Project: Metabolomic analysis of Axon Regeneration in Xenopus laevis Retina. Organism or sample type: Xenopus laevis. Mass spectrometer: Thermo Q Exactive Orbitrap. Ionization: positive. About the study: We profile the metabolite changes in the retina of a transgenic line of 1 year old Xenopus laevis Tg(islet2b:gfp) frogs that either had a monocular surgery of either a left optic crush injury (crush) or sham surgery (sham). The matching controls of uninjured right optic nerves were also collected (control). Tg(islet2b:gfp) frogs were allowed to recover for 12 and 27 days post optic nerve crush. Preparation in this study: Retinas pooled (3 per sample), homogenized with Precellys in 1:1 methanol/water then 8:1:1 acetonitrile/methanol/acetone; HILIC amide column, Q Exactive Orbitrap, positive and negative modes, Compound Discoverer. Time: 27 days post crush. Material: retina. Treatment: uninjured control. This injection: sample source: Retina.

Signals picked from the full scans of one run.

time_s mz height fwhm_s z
112 193.181 5.8e5 9 -
112 108.081 5.8e5 5 -
112 173.107 5.6e5 6 -
112 106.065 5.3e5 6 -
112 105.104 5.2e5 8 -
112 146.980 5.0e5 5 -
112 121.974 4.9e5 4 -
112 102.055 4.9e5 5 -
112 114.128 4.7e5 6 -
112 202.180 4.6e5 6 -
112 97.076 4.6e5 5 -
112 172.169 4.6e5 7 -
112 122.096 4.3e5 8 -
112 179.063 4.2e5 6 -
112 254.284 4.2e5 6 -
112 283.175 3.9e5 6 -
112 659.351 3.7e5 6 -
112 172.133 3.6e5 7 -
112 158.154 3.6e5 7 -
112 136.112 3.5e5 7 -
112 207.075 3.4e5 4 -
112 165.138 3.3e5 7 -
112 155.154 2.9e5 5 -
112 669.417 2.9e5 5 -
112 484.383 2.8e5 6 -
112 773.444 2.6e5 6 -
112 276.268 2.5e5 5 -
112 114.066 2.5e5 5 -
112 230.247 2.4e5 5 -
112 319.172 2.4e5 6 -
112 106.087 2.3e5 5 -
112 396.331 2.0e5 5 -
112 388.393 2.0e5 6 -
112 91.054 1.9e5 5 -
112 82.053 1.9e5 6 -
112 504.337 1.8e5 5 -
112 286.273 1.8e5 8 -
112 242.247 1.7e5 9 -
112 314.216 1.7e5 5 -
112 140.068 1.5e5 6 -
112 713.443 1.4e5 7 -
113 69.045 9.1e5 6 -
113 196.206 6.7e5 6 -
113 648.378 2.4e5 7 -
113 90.092 2.3e5 5 -
113 528.409 2.2e5 6 -
113 328.320 2.0e5 10 -
114 509.286 1.0e6 5 -
114 368.351 1.0e6 5 -
114 537.339 1.0e6 5 1
114 313.320 1.0e6 5 1
114 483.247 9.9e5 5 1
114 132.003 9.7e5 4 -
114 543.247 9.5e5 5 -
114 342.101 9.4e5 5 -
114 481.261 9.3e5 5 1
114 719.352 9.2e5 5 1
114 271.274 9.2e5 5 -
114 208.118 9.1e5 5 -
114 571.300 9.0e5 5 -
114 366.291 8.9e5 5 -
114 256.263 8.9e5 5 -
114 585.287 8.8e5 4 -
114 393.285 8.8e5 5 -
114 483.164 8.7e5 4 1
114 742.449 8.7e5 5 1
114 438.378 8.6e5 4 -
114 331.208 8.6e5 5 -
114 121.016 8.6e5 6 -
114 675.326 8.0e5 5 1
114 233.078 7.8e5 6 -
114 387.086 7.8e5 5 -
114 581.365 7.7e5 5 1
114 685.391 7.6e5 5 1
114 449.286 7.6e5 5 -
114 188.164 7.5e5 6 -
114 330.315 7.5e5 5 -
114 368.424 7.3e5 5 1
114 421.316 7.2e5 5 1
114 608.384 7.1e5 5 -
114 525.287 7.1e5 5 1
114 429.372 6.9e5 5 -
114 285.327 6.8e5 5 -
114 394.352 6.7e5 4 -
114 240.180 6.7e5 6 -
114 465.260 6.6e5 7 -
114 482.404 6.5e5 5 -
114 150.127 6.5e5 8 -
114 91.054 6.4e5 5 -
114 460.268 6.4e5 4 -
114 338.260 6.4e5 5 -
114 299.305 6.2e5 5 -
114 374.341 6.2e5 5 -
114 495.089 6.2e5 5 -
114 625.391 6.1e5 5 1
114 270.315 5.9e5 5 -
114 372.258 5.9e5 5 1
114 604.352 5.8e5 4 -
114 405.052 5.7e5 5 -
114 763.379 5.6e5 5 -
114 615.325 5.6e5 6 1
114 84.064 5.5e5 5 -
114 569.313 5.5e5 4 -
114 752.514 5.4e5 5 1
114 302.284 5.3e5 6 -
114 542.425 5.2e5 5 -
114 268.211 5.1e5 4 -
114 468.389 5.1e5 5 -
114 71.082 4.9e5 5 -
114 146.019 4.9e5 4 -
114 258.279 4.8e5 5 -
114 443.333 4.8e5 5 -
114 308.242 4.7e5 4 -
114 272.294 4.7e5 6 -
114 312.362 4.6e5 5 -
114 416.284 4.6e5 4 -
114 215.125 4.5e5 5 -
114 526.430 4.5e5 6 -
114 195.149 4.5e5 5 -
114 454.373 4.5e5 5 -
114 786.475 4.4e5 5 1
114 499.221 4.4e5 5 -
114 434.266 4.4e5 5 -
114 156.042 4.4e5 8 -
114 370.367 4.3e5 8 -
114 547.359 4.3e5 7 1
114 729.417 4.3e5 5 1
114 81.988 4.3e5 6 -
114 440.409 4.3e5 6 -
114 391.192 4.2e5 7 -
114 479.094 4.2e5 4 -
114 356.315 4.2e5 6 -
114 228.232 4.2e5 5 -
114 405.260 4.2e5 5 -
114 440.357 4.1e5 5 -
114 556.440 4.1e5 5 -
114 313.198 4.0e5 5 -
114 570.456 3.9e5 5 -
114 498.399 3.9e5 5 -
114 139.050 3.9e5 5 -
114 115.123 3.9e5 5 -
114 512.414 3.8e5 5 -
114 173.078 3.8e5 5 -
114 477.342 3.8e5 5 -
114 190.086 3.8e5 5 -
114 472.362 3.8e5 6 1
114 629.312 3.8e5 7 -
114 120.081 3.7e5 7 -
114 415.302 3.7e5 6 -
114 400.305 3.6e5 5 -
114 398.241 3.6e5 6 -
114 807.403 3.6e5 9 -
114 449.347 3.6e5 6 -
114 429.318 3.6e5 6 -
114 506.323 3.6e5 4 -
114 487.359 3.5e5 6 -
114 614.482 3.4e5 5 1
114 277.077 3.4e5 5 -
114 399.250 3.4e5 5 -
114 410.346 3.3e5 5 -
114 430.243 3.2e5 5 -
114 560.326 3.2e5 5 -
114 326.253 3.2e5 5 -
114 459.328 3.2e5 6 -
114 424.362 3.1e5 5 -
114 452.393 3.1e5 8 -
114 600.466 3.1e5 5 -
114 557.178 3.0e5 7 -
114 366.320 3.0e5 5 -
114 796.539 3.0e5 5 -
114 462.297 3.0e5 5 -
114 123.055 2.9e5 6 -
114 462.241 2.9e5 5 -
114 473.344 2.9e5 6 -
114 141.102 2.9e5 6 -
114 659.582 2.8e5 8 -
114 205.191 2.8e5 7 -
114 342.211 2.8e5 5 -
114 572.435 2.8e5 6 -
114 586.451 2.8e5 5 -
114 703.378 2.8e5 5 -
114 334.286 2.7e5 5 -
114 197.128 2.7e5 6 -
114 452.321 2.7e5 5 -
114 531.385 2.7e5 8 -
114 511.085 2.7e5 5 -
114 545.245 2.7e5 8 -
114 336.273 2.7e5 5 -
114 630.476 2.6e5 5 -
114 536.364 2.6e5 5 -
114 507.327 2.5e5 6 -
114 830.500 2.5e5 5 -
114 439.221 2.5e5 6 -
114 460.310 2.5e5 5 -
114 296.242 2.5e5 6 -
114 546.398 2.5e5 5 -
114 303.141 2.5e5 5 -
114 97.040 2.4e5 6 -
114 389.250 2.4e5 4 -
114 148.096 2.4e5 6 -
114 590.424 2.3e5 4 -
114 380.336 2.3e5 5 -
114 407.049 2.3e5 8 -
114 425.286 2.3e5 6 -
114 316.320 2.2e5 6 -
114 340.257 2.2e5 6 -
114 401.287 2.2e5 7 -
114 384.346 2.2e5 6 -
114 362.304 2.1e5 5 -
114 280.190 2.1e5 7 -
114 702.534 2.1e5 5 -
114 226.951 2.0e5 6 -
114 428.336 2.0e5 5 -
114 376.357 2.0e5 7 -
114 503.354 2.0e5 4 -
114 347.167 2.0e5 4 -
114 305.222 1.9e5 5 -
114 445.312 1.9e5 4 -
114 573.296 1.9e5 6 -
114 516.388 1.9e5 8 -
114 540.445 1.9e5 5 -
114 560.414 1.8e5 5 -
114 386.237 1.8e5 5 -
114 210.133 1.8e5 4 -
116 81.045 1.7e5 6 -
116 692.404 1.1e5 6 -
119 121.016 2.5e5 5 -
120 87.709 1.3e5 4 -
124 125.107 1.0e6 4 1
124 233.201 9.8e5 4 1
124 263.088 9.8e5 4 1
124 282.315 9.7e5 4 1
124 217.104 9.3e5 4 -
124 352.181 9.1e5 4 1
124 180.059 7.7e5 4 -
124 203.175 7.5e5 4 1
124 139.123 7.3e5 4 -
124 349.182 6.9e5 4 1
124 346.309 6.9e5 4 1
124 102.128 6.4e5 4 -
124 522.318 6.3e5 4 -
124 273.166 6.0e5 4 -
124 118.123 6.0e5 4 -
124 337.145 5.9e5 4 1
124 228.268 5.9e5 4 -
124 103.095 5.5e5 4 -
124 118.086 5.2e5 4 -
124 444.331 5.0e5 4 1
124 141.138 5.0e5 4 -
124 133.076 4.9e5 4 -
124 212.149 4.7e5 4 -
124 326.377 4.5e5 4 1
124 132.102 4.5e5 4 -
124 277.113 4.5e5 4 -
124 100.112 4.5e5 4 -
124 95.061 4.4e5 4 -
124 81.045 4.3e5 4 -
124 123.079 4.3e5 4 -
124 69.045 4.2e5 4 -
124 240.180 4.2e5 4 -
124 409.182 4.1e5 4 -
124 365.156 4.0e5 4 -
124 493.312 4.0e5 4 1
124 116.107 3.9e5 4 -
124 318.278 3.8e5 4 -
124 314.304 3.8e5 4 -
124 483.164 3.7e5 4 1
124 220.090 3.7e5 4 -
124 198.097 3.6e5 5 -
124 111.092 3.6e5 4 -
124 331.208 3.5e5 4 -
124 208.117 3.5e5 5 -
124 478.292 3.5e5 4 1
124 321.130 3.4e5 4 -
124 348.325 3.3e5 4 1
124 155.144 3.3e5 4 -
124 342.336 3.2e5 4 -
124 453.208 3.1e5 4 -
124 132.003 3.0e5 4 -
124 195.122 3.0e5 4 -
124 313.320 3.0e5 4 -
124 130.159 2.9e5 4 -
124 119.118 2.9e5 4 -
124 483.247 2.9e5 4 -
124 182.190 2.9e5 4 -
124 285.289 2.8e5 4 -
124 537.338 2.7e5 4 -
124 345.230 2.7e5 4 -
124 160.133 2.7e5 4 -
124 553.312 2.7e5 4 -
124 242.284 2.7e5 4 -
124 308.242 2.6e5 4 -
124 368.424 2.5e5 4 -
124 144.982 2.5e5 5 -
124 366.291 2.5e5 4 1
124 270.278 2.5e5 4 -
124 371.091 2.5e5 4 1
124 641.364 2.4e5 4 1
124 312.289 2.4e5 4 -
124 665.465 2.4e5 4 1
124 421.316 2.4e5 4 1
124 587.273 2.4e5 4 1
124 597.338 2.4e5 4 -
124 449.286 2.3e5 4 -
124 153.138 2.3e5 4 -
124 127.123 2.3e5 4 -
124 239.148 2.3e5 4 -
124 277.104 2.3e5 4 -
124 268.211 2.3e5 4 -
124 215.125 2.2e5 4 -
124 114.128 2.2e5 4 -
124 296.294 2.1e5 4 -
124 299.305 2.1e5 4 -
124 114.066 2.1e5 6 -
124 524.315 2.1e5 4 -
124 438.378 2.1e5 4 -
124 393.285 2.1e5 4 -
124 233.078 2.1e5 4 -
124 91.054 2.0e5 4 -
124 631.299 2.0e5 4 -
124 258.278 2.0e5 4 -
124 675.325 2.0e5 4 1
124 251.185 2.0e5 5 -
124 571.299 2.0e5 4 1
124 271.274 2.0e5 4 -
124 460.268 1.9e5 4 -
124 581.364 1.9e5 4 -
124 190.086 1.9e5 5 -
124 94.065 1.9e5 8 -
124 338.260 1.9e5 4 -
124 543.247 1.9e5 4 -
124 472.362 1.9e5 4 -
124 652.410 1.8e5 4 -
124 340.320 1.8e5 4 -
124 497.235 1.8e5 4 -
124 482.404 1.8e5 4 1
124 97.076 1.8e5 4 -
124 434.266 1.8e5 4 -
124 374.341 1.7e5 4 -
124 342.101 1.7e5 3 -
124 313.198 1.7e5 5 -
124 387.086 1.6e5 4 -
124 106.065 1.6e5 5 -
124 609.387 1.6e5 4 -
124 468.388 1.6e5 4 -
124 326.253 1.6e5 5 -
124 429.372 1.6e5 4 -
124 270.315 1.6e5 4 -
124 414.336 1.6e5 4 -
124 302.283 1.5e5 4 -
124 625.390 1.5e5 4 -
124 139.050 1.5e5 5 -
124 368.351 1.5e5 4 -
124 82.053 1.5e5 6 -
124 509.286 1.5e5 4 -
124 250.201 1.4e5 5 -
124 585.287 1.4e5 4 -
124 101.108 1.4e5 4 -
124 285.327 1.4e5 4 -
124 312.362 1.4e5 4 -
124 195.149 1.4e5 4 -
124 424.362 1.4e5 4 -
124 541.260 1.3e5 4 -
124 158.154 1.3e5 4 -
124 400.305 1.2e5 4 -
124 692.404 1.2e5 4 -
124 719.352 1.2e5 4 -
124 148.097 1.2e5 5 -
124 462.241 1.2e5 4 -
124 129.138 1.2e5 5 -
124 440.409 1.2e5 5 -
124 272.294 1.1e5 7 -
124 729.417 1.1e5 4 -
124 430.242 1.1e5 4 -
124 228.232 1.1e5 4 -
124 71.082 1.1e5 4 -
124 452.321 1.1e5 5 -
124 415.302 1.1e5 7 -
129 305.156 1.0e6 7 1
129 318.291 9.8e5 6 1
129 256.175 9.2e5 6 -
129 125.107 8.9e5 6 -
129 261.130 8.6e5 4 1
129 87.100 8.6e5 4 -
129 233.201 8.3e5 7 -
129 217.104 8.0e5 4 1
129 282.315 6.5e5 6 1
129 139.123 5.7e5 7 1
129 118.123 5.5e5 4 -
129 180.059 5.3e5 4 -
129 118.086 5.1e5 4 -
129 273.167 5.0e5 4 -
129 337.145 4.9e5 4 1
129 346.309 4.7e5 6 1
129 203.175 4.6e5 4 -
129 444.331 4.4e5 6 -
129 102.128 4.3e5 4 -
129 141.138 4.3e5 6 -
129 212.149 4.2e5 4 -
129 103.095 4.2e5 4 -
